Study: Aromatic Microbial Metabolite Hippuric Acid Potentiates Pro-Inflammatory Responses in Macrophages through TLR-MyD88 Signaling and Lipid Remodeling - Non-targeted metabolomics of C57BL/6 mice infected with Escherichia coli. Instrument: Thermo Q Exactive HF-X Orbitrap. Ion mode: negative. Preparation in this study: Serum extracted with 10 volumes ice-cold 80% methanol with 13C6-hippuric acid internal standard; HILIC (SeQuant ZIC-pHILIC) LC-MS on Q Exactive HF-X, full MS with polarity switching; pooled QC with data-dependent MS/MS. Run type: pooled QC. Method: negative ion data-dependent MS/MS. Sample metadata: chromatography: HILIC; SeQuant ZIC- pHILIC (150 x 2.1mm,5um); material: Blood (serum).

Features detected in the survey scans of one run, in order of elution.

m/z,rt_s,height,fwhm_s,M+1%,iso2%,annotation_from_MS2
117.0557,117,2.1e7,3,4,-,
192.0667,117,1.9e7,2,11,-,
91.0220,117,1.4e7,4,-,-,
126.0608,117,1.0e7,2,-,-,
178.0510,117,1.0e7,2,6,-,C9H8NO3-
87.0451,117,7.2e6,3,-,-,
149.0008,118,8.0e6,3,3,-,
166.0543,120,1.0e7,5,4,4,
75.0087,122,1.2e8,3,-,-,
75.0087,123,1.6e8,4,-,-,
75.0087,124,2.0e8,3,-,-,
75.0087,126,2.9e8,2,-,-,
75.0087,128,3.5e8,3,0,1,
76.0121,128,8.7e6,3,-,-,
75.0087,131,4.4e8,3,-,-,
75.0087,133,4.6e8,5,3,1,
75.0087,134,4.7e8,3,2,1,
75.0087,136,4.5e8,5,-,-,
75.0087,139,4.2e8,4,-,-,
75.0087,141,4.3e8,3,-,-,
75.0087,143,4.1e8,4,-,-,
116.9285,147,2.4e7,7,-,-,
94.9806,147,1.1e7,29,-,-,
93.0345,148,6.9e6,8,-,-,
75.0087,149,3.5e8,3,-,-,
75.0087,152,3.7e8,12,-,-,
116.9285,155,2.5e7,6,-,-,
75.0087,158,2.7e8,4,-,-,
91.0221,158,6.5e6,18,-,-,
75.0087,161,2.3e8,3,0,-,
112.9855,161,6.7e6,5,-,-,
93.0345,161,9.4e6,22,-,-,
117.0557,161,8.9e6,11,-,-,
94.9806,163,1.3e7,23,-,-,
192.0667,163,8.5e6,6,-,-,
557.3298,164,8.2e6,21,-,-,
112.9856,164,7.5e6,8,-,-,
116.9285,165,3.6e7,9,-,-,
184.0711,165,2.9e7,7,6,-,
409.2364,166,2.3e7,21,20,3,C19H38O7P-
433.2364,166,1.5e7,21,20,3,C21H38O7P-
435.2519,166,1.4e7,20,22,-,C21H40O7P-
584.3580,166,1.1e7,22,28,6,
121.0294,166,9.6e6,6,-,-,
437.2676,166,7.8e6,21,-,-,
582.3427,166,6.2e6,20,29,-,
116.9285,166,3.7e7,4,-,-,
556.3263,166,3.3e7,19,-,-,C25H51NO10P-
580.3266,166,2.0e7,23,28,-,
514.2849,166,1.8e7,19,26,4,
178.0510,166,1.3e7,3,-,-,
192.0667,166,1.1e7,4,9,-,
126.0608,167,7.2e7,4,7,-,
103.0400,167,1.8e7,2,-,-,
184.0711,168,3.2e8,3,3,-,
178.0510,168,7.7e7,2,9,-,
126.0608,168,6.8e7,4,8,-,
144.0666,168,3.2e7,3,7,-,C6H10NO3-
87.0451,168,1.9e7,4,-,-,
140.0812,168,1.5e7,3,-,-,
183.0678,168,1.3e7,3,-,-,
176.0387,168,7.3e6,4,-,-,N-formyl-l-methionine; C6H11NO3S [M-H]-
202.0511,169,4.7e7,3,12,-,C11H8NO3-
407.2806,169,4.5e7,4,24,3,
251.1290,169,2.5e7,3,12,-,C14H19O4-
117.0557,169,1.5e7,4,5,-,
142.0509,169,1.5e7,3,6,17,C6H8NO3-
264.1371,169,8.3e6,4,10,-,C11H23NO4P-
85.0295,169,7.8e6,3,-,-,
121.0407,169,7.4e6,3,-,-,
393.2651,169,6.3e6,4,26,-,
212.0024,169,3.3e8,2,8,4,Indoxyl sulfate; C8H7NO4S [M-H]-
103.0400,169,3.0e8,2,6,1,
75.0087,169,1.9e8,8,-,-,
188.0717,169,3.4e7,2,10,-,C11H10NO2-
245.0933,169,1.5e7,3,13,-,N-Acetyltryptophan; C13H14N2O3 [M-H]-
125.0356,169,1.5e7,2,7,-,
221.0744,169,1.0e7,4,20,-,
87.0087,170,4.6e7,2,-,-,
75.0088,171,1.9e8,3,-,-,
151.0512,171,6.5e6,2,9,-,
75.0087,172,1.9e8,4,-,-,
116.9285,172,2.2e7,7,-,-,
87.0087,174,2.3e8,6,4,1,
87.0087,175,2.1e8,3,4,1,
75.0088,175,1.6e8,3,-,-,
75.0088,177,1.5e8,3,-,-,
75.0087,178,1.5e8,4,-,-,
116.9285,179,2.0e7,9,-,-,
204.0667,179,1.6e7,9,10,-,
94.9806,181,1.3e7,11,-,-,
116.9285,182,2.1e7,4,-,-,
166.0543,182,6.4e6,16,-,-,
116.9285,183,2.1e7,3,-,-,
87.0088,186,2.8e7,3,-,-,
116.9286,187,2.3e7,6,-,-,
75.0087,190,1.2e8,10,2,-,
103.0400,190,2.8e7,3,-,-,
87.0088,191,2.0e7,6,-,-,
103.0400,192,5.0e7,3,-,-,
218.1035,192,6.6e6,4,-,-,
166.0543,193,7.2e6,14,-,-,
103.0400,194,9.6e7,3,-,-,
116.9286,194,2.4e7,7,-,-,
89.0244,196,1.1e7,3,-,-,
75.0087,196,9.2e7,9,0,-,
111.0200,196,1.3e7,4,-,-,
94.9806,196,1.3e7,14,-,-,
218.1035,196,1.2e7,4,-,-,
103.0401,197,1.4e8,3,-,-,
103.0400,199,1.6e8,3,0,-,
89.0244,199,8.1e7,3,-,-,
116.9285,199,2.8e7,37,-,-,
218.1034,200,1.3e7,11,10,-,pantothenic acid; C9H17NO5 [M-H]-
111.0200,201,1.8e7,3,4,-,
166.0179,201,1.1e7,13,4,4,
89.0244,202,2.9e8,3,6,-,
89.0244,203,3.6e8,4,5,-,
103.0400,204,1.9e8,7,-,-,C4H7O3-
89.0244,205,5.3e8,3,4,-,
89.0244,207,7.8e8,3,5,-,
103.0400,207,1.7e8,2,0,-,C4H7O3-
104.0434,207,8.9e6,21,-,-,
201.0576,207,7.8e6,13,-,-,
89.0244,208,9.8e8,3,4,1,
103.0400,209,1.7e8,3,0,-,
94.9806,209,1.2e7,5,-,-,
186.0455,209,6.9e6,5,-,-,
89.0244,210,1.2e9,3,-,-,
89.0244,212,1.4e9,4,4,-,
103.0400,212,1.3e8,4,-,-,
75.0087,212,3.0e7,4,-,-,
186.0455,212,9.1e6,3,-,-,
89.2693,216,8.9e6,6,-,-,
89.0244,218,2.1e9,8,0,-,
89.0244,220,2.6e9,5,-,-,
87.0089,220,1.6e7,13,-,-,
75.0087,221,1.6e7,7,-,-,
90.0276,222,9.6e7,16,-,-,
91.0285,222,1.9e7,6,3,-,
89.0227,222,1.7e7,12,-,-,
89.0312,223,8.8e6,6,-,-,
88.7804,223,8.8e6,9,-,-,
89.0185,223,6.3e6,4,-,-,
89.2693,223,8.9e6,9,-,-,
187.0419,224,8.9e7,13,6,1,
186.0456,224,2.2e7,15,-,-,
89.0244,225,2.5e9,6,0,-,
94.9806,226,1.2e7,11,-,-,
89.0244,227,1.9e9,3,-,-,
91.0286,227,1.4e7,5,-,-,
187.0420,228,6.1e7,6,-,-,
89.0244,229,1.2e9,3,-,-,
89.0244,229,1.1e9,3,-,-,
181.0507,229,1.5e7,10,7,-,
103.0400,232,5.0e7,8,-,-,C4H7O3-
89.0244,233,6.3e8,3,-,-,
116.9285,235,3.0e7,9,-,-,
87.0088,235,1.1e7,15,3,16,
166.0543,235,8.4e6,41,-,-,
103.0401,239,3.8e7,6,-,-,C4H7O3-
94.9806,240,1.5e7,13,-,-,
116.9285,242,2.8e7,6,-,-,
94.9806,243,1.5e7,3,-,-,
166.0543,243,8.5e6,9,-,-,
116.9286,245,2.7e7,3,-,-,
89.0244,246,3.6e8,10,3,-,
94.9806,246,1.5e7,11,-,-,
235.0825,246,1.3e7,20,9,2,C9H15O7-
89.0244,250,3.0e8,6,-,-,
116.9285,250,2.8e7,9,-,-,
255.2331,251,7.9e6,76,-,-,
75.0087,253,6.8e6,5,-,-,
89.0244,254,2.9e8,5,-,-,
91.0400,258,9.3e6,5,-,-,
89.0244,259,2.8e8,8,3,1,
103.0400,259,2.3e7,13,-,-,C4H7O3-
94.9806,259,1.5e7,5,-,-,
166.0543,259,8.5e6,3,-,-,
112.0516,259,6.6e6,16,-,-,
75.0087,260,6.3e6,9,-,-,
103.0400,262,2.2e7,6,-,-,
89.0244,263,2.6e8,3,-,-,
94.9806,263,1.6e7,4,-,-,
135.0663,263,1.2e7,4,-,-,
91.0400,263,1.6e7,6,3,45,
116.9285,264,2.9e7,4,-,-,
89.0244,265,2.6e8,7,-,-,
187.0420,266,2.4e7,4,6,-,
135.0663,266,2.2e7,4,-,-,
91.0400,266,1.6e7,7,-,-,
166.0543,266,9.1e6,9,-,-,
186.0456,266,6.3e6,4,-,-,
135.0662,269,3.1e7,2,-,-,
93.0345,269,6.6e6,3,-,-,
94.9806,270,1.5e7,10,-,-,
90.0277,270,9.0e6,7,-,-,
93.0345,270,6.7e6,14,-,-,
103.0400,270,1.9e7,4,-,-,C4H7O3-
234.9916,271,6.4e6,8,-,-,
89.0244,272,2.2e8,4,-,-,
116.9285,272,3.2e7,9,-,-,
89.0244,274,2.4e8,9,-,-,
135.0662,274,3.7e7,5,6,1,
135.0663,276,3.9e7,6,6,1,
166.0543,277,8.8e6,8,-,-,
90.0277,277,8.4e6,4,-,-,
128.0353,277,1.0e7,5,-,-,
187.0420,282,2.4e7,4,6,-,
128.0353,284,2.2e7,7,-,-,
111.0200,284,7.5e6,8,-,-,
124.9913,284,7.5e6,5,-,-,
89.0244,285,2.3e8,12,3,1,
94.9806,287,1.6e7,12,-,-,
89.0244,288,1.8e8,7,4,1,
128.0353,288,2.3e7,5,5,-,
111.0200,288,8.3e6,13,4,-,
93.0345,288,7.1e6,24,-,-,
116.9285,289,4.3e7,13,-,-,
103.0149,289,1.3e7,5,-,-,C2H3N2O3-
128.0353,290,2.2e7,3,5,-,
89.0244,293,1.3e8,6,-,-,
124.9913,295,1.5e7,15,2,1,
166.0543,295,8.9e6,17,-,-,
116.9285,296,4.1e7,12,-,-,
94.9806,296,1.6e7,7,-,-,
89.0244,296,1.1e8,5,-,-,
103.0149,296,2.5e7,4,-,-,C2H3N2O3-
128.0353,297,2.0e7,7,-,-,
94.9806,300,1.5e7,3,-,-,
124.9914,302,1.3e7,15,-,-,
93.0346,302,6.5e6,7,-,-,
103.0400,303,6.8e6,5,-,-,
103.0149,304,2.3e7,12,-,-,C2H3N2O3-
128.0353,304,1.8e7,12,-,-,
94.9806,304,1.5e7,7,-,-,
116.9285,306,3.7e7,6,-,-,
94.9806,306,1.5e7,4,-,-,
164.0718,307,1.2e7,4,-,-,
94.9806,308,1.5e7,6,-,-,
166.0543,308,9.2e6,8,-,-,
116.9285,311,2.9e7,8,-,-,
94.9806,311,1.6e7,8,-,-,
166.0543,311,8.8e6,4,-,-,
93.0346,311,6.6e6,19,-,-,
75.0087,314,6.6e6,11,-,-,
164.0718,315,3.2e7,8,-,-,C9H11NO2 [M-H]-
166.0543,315,9.0e6,3,-,-,
94.9806,316,1.5e7,4,-,-,
116.9286,317,2.3e7,5,0,-,
128.0353,317,1.5e7,5,-,-,
166.0543,318,8.7e6,4,-,-,
75.0087,318,6.7e6,4,-,-,
94.9806,319,1.5e7,4,-,-,
89.0244,321,3.7e7,8,-,-,
164.0718,322,4.0e7,16,10,-,C9H11NO2 [M-H]-
94.9806,322,1.6e7,8,-,-,
174.0989,323,6.6e6,15,-,-,
89.0245,326,3.2e7,8,-,-,
116.9285,328,2.3e7,8,-,-,
89.0245,333,2.6e7,4,-,-,
94.9806,335,1.5e7,7,-,-,
89.0244,335,2.5e7,4,-,-,
116.9285,335,2.4e7,3,-,-,
89.0244,338,2.4e7,5,-,-,
94.9806,339,1.4e7,3,-,-,
116.9285,340,2.4e7,10,-,-,
166.0543,341,9.7e6,24,-,-,
116.9285,343,2.4e7,4,-,-,
116.9286,345,2.1e7,4,-,-,
78.9189,347,6.4e6,4,-,-,
94.9806,351,1.6e7,28,-,-,
80.9168,351,1.1e7,7,-,-,
78.9189,352,1.1e7,5,-,-,
166.0544,352,9.9e6,9,-,-,
89.0245,353,2.2e7,4,-,-,
116.9285,354,1.8e7,4,-,-,
89.0244,355,2.2e7,4,-,-,
116.9285,356,1.8e7,9,-,-,
89.0245,358,2.3e7,4,-,-,
180.8422,358,1.5e7,34,-,-,
178.8443,358,1.4e7,35,-,-,
187.0725,358,6.1e6,25,7,-,
130.0873,360,3.7e7,4,-,-,
89.0244,360,2.3e7,5,-,-,
166.0544,360,1.0e7,12,-,-,
80.9168,360,1.7e7,17,-,-,
78.9189,360,1.5e7,6,-,-,
94.9807,363,1.5e7,3,-,-,
89.0244,364,2.3e7,4,-,-,
130.0873,365,5.5e7,4,7,-,
89.0245,366,2.5e7,9,-,-,
130.0873,367,5.5e7,7,7,-,
94.9807,367,1.5e7,7,-,-,
116.9285,367,1.6e7,5,-,-,
78.9189,367,1.3e7,9,-,-,
166.0544,369,1.1e7,4,-,-,
78.9189,371,9.7e6,4,-,-,
130.0874,373,3.2e7,3,-,-,
116.9285,373,1.7e7,3,-,-,
80.9169,374,1.0e7,11,-,-,
130.0873,374,3.8e7,10,-,-,
116.9286,374,1.7e7,4,-,-,
166.0544,377,1.1e7,28,-,-,
116.9285,378,1.9e7,5,-,-,
94.9806,379,1.6e7,4,-,-,
151.0262,379,7.3e6,4,-,-,
94.9807,383,1.7e7,4,-,-,
130.0873,383,3.1e7,13,0,-,
116.9286,383,2.0e7,14,-,-,
151.0262,383,1.1e7,4,-,-,
94.9806,384,1.7e7,7,-,-,
134.8947,387,9.5e6,4,-,-,
134.8947,392,4.0e7,4,-,-,
163.0613,392,2.3e7,11,6,1,C6H11O5-
136.8918,392,1.6e7,3,-,-,
116.9286,394,1.9e7,8,-,-,
96.9698,394,7.6e6,3,-,-,
134.8947,395,6.1e7,4,-,-,
94.9806,395,1.9e7,6,-,-,
130.0874,395,1.0e7,4,-,-,
134.8948,396,6.0e7,4,-,-,
135.8948,396,8.4e6,6,-,-,
96.9698,397,1.3e7,4,-,-,
130.0874,398,8.0e6,7,-,-,
134.8947,401,1.1e8,3,-,-,
116.9285,401,1.6e7,6,-,-,
148.0438,402,7.6e6,13,6,-,
197.8081,404,1.8e7,3,-,-,
135.8947,404,1.6e7,8,5,28,
195.8111,404,1.4e7,3,-,-,
199.8051,404,8.8e6,3,-,-,
96.9698,404,2.6e7,6,-,-,
94.9806,404,2.0e7,10,-,-,
134.8948,405,1.5e8,8,0,39,
96.9698,405,3.2e7,7,-,-,
98.9669,406,1.1e7,4,-,-,
132.9003,406,7.2e6,12,-,-,
96.9698,409,3.4e7,4,-,-,
94.9807,409,1.8e7,14,-,-,
135.8947,410,1.8e7,6,-,-,
98.9669,410,1.3e7,4,-,-,
96.9698,411,4.1e7,6,-,-,
197.8081,412,1.3e8,3,-,-,
195.8113,412,1.0e8,3,-,-,
199.8050,412,6.3e7,3,-,-,
153.8686,412,1.3e7,3,-,-,
164.8362,412,8.2e6,7,-,-,
98.9669,414,1.6e7,3,-,-,
136.8917,415,6.0e7,14,-,-,
135.8947,415,1.8e7,5,5,35,
194.9060,415,1.4e7,57,-,-,
132.9003,415,8.4e6,16,-,-,
96.9698,416,4.6e7,4,-,-,
96.9698,419,6.3e7,6,-,-,
98.9669,419,2.3e7,7,-,-,
197.8081,419,1.8e7,4,-,-,
195.8111,419,1.4e7,4,-,-,
199.8051,419,8.6e6,4,-,-,
203.0828,421,3.2e7,14,12,1,
243.0624,421,9.1e6,11,10,1,
134.8947,422,1.7e8,18,-,-,
94.9807,426,1.6e7,15,-,-,
116.9286,426,8.4e6,7,-,-,
96.9698,428,6.5e7,8,-,-,
98.9669,429,2.5e7,4,-,-,
116.0717,429,1.0e7,3,-,-,
132.9003,429,9.2e6,7,-,-,
137.8918,429,6.7e6,7,-,-,
136.8917,431,6.5e7,3,-,-,
134.8948,432,1.8e8,10,-,-,
98.9668,432,2.7e7,4,-,-,
137.8918,433,7.2e6,7,-,-,
96.9699,434,7.9e7,3,-,-,
132.9003,434,9.6e6,8,-,-,
208.9348,434,9.0e6,31,-,-,
135.0299,434,1.7e7,8,4,1,
96.9698,435,8.5e7,7,-,-,
116.0717,435,2.3e7,6,5,-,
131.0462,435,8.4e6,3,-,-,
136.8917,436,6.5e7,4,0,3,
167.0229,436,8.6e6,3,-,-,
136.8917,438,6.5e7,3,0,3,
96.9698,439,8.5e7,4,-,-,
98.9669,439,3.2e7,3,-,-,
88.0404,439,1.6e7,3,3,-,
131.0463,439,1.5e7,7,4,-,
167.0230,439,1.0e7,5,4,33,
137.8918,439,7.1e6,11,-,-,
116.0717,440,2.4e7,8,-,-,
131.0462,440,1.4e7,3,4,-,
197.8081,440,9.4e6,3,-,-,
195.8110,440,7.3e6,3,-,-,
116.9286,440,7.2e6,9,-,-,
96.9698,441,9.0e7,5,-,-,
88.0404,441,1.3e7,4,-,-,
96.9698,446,9.8e7,5,1,37,
94.9807,446,1.4e7,4,-,-,
135.0299,446,9.9e6,4,-,-,
135.0299,449,5.2e7,3,4,1,
